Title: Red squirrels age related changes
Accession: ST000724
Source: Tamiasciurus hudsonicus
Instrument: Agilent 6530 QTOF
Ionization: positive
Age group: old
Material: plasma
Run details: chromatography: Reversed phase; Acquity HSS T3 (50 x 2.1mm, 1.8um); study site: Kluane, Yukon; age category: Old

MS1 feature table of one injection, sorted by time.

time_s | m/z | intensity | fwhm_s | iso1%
1315 | 900.551 | 1.3e4 | 12 | 45
1315 | 876.557 | 1.3e4 | 14 | 53
1315 | 916.522 | 4.1e3 | 5 | 66
1316 | 912.543 | 7.6e3 | 15 | 56
1316 | 890.558 | 6.6e3 | 17 | 55
1316 | 865.522 | 3.4e3 | 6 | -
1316 | 295.226 | 6.6e3 | 4 | -
1316 | 880.511 | 4.2e3 | 11 | -
1316 | 378.236 | 3.2e3 | 2 | -
1317 | 266.640 | 1.0e4 | 4 | -
1317 | 317.211 | 7.6e3 | 4 | -
1317 | 315.195 | 1.7e4 | 3 | 22
1317 | 293.215 | 8.2e3 | 2 | -
1317 | 371.291 | 8.0e3 | 4 | -
1317 | 491.316 | 5.0e3 | 4 | 44
1317 | 309.226 | 5.0e3 | 5 | -
1317 | 353.263 | 4.7e3 | 6 | -
1318 | 351.252 | 1.8e4 | 4 | 27
1318 | 141.959 | 1.4e4 | 12 | -
1318 | 453.298 | 1.2e4 | 4 | -
1318 | 371.221 | 1.0e4 | 2 | 31
1318 | 343.226 | 6.1e3 | 4 | -
1318 | 457.298 | 5.6e3 | 4 | -
1318 | 457.761 | 4.2e3 | 4 | -
1318 | 485.319 | 3.9e3 | 11 | -
1318 | 126.985 | 3.8e3 | 11 | -
1318 | 460.767 | 3.8e3 | 8 | -
1318 | 458.759 | 3.7e3 | 6 | -
1318 | 489.307 | 3.5e3 | 6 | 52
1318 | 182.984 | 3.4e3 | 5 | -
1318 | 608.357 | 3.3e3 | 5 | -
1318 | 477.308 | 3.3e3 | 4 | -
1318 | 459.285 | 3.3e3 | 7 | -
1318 | 329.213 | 1.3e4 | 4 | -
1318 | 442.753 | 5.8e3 | 11 | -
1318 | 305.240 | 5.5e3 | 6 | -
1318 | 361.234 | 5.1e3 | 2 | -
1318 | 454.383 | 4.9e3 | 3 | -
1318 | 455.307 | 4.8e3 | 10 | -
1318 | 449.759 | 4.2e3 | 9 | -
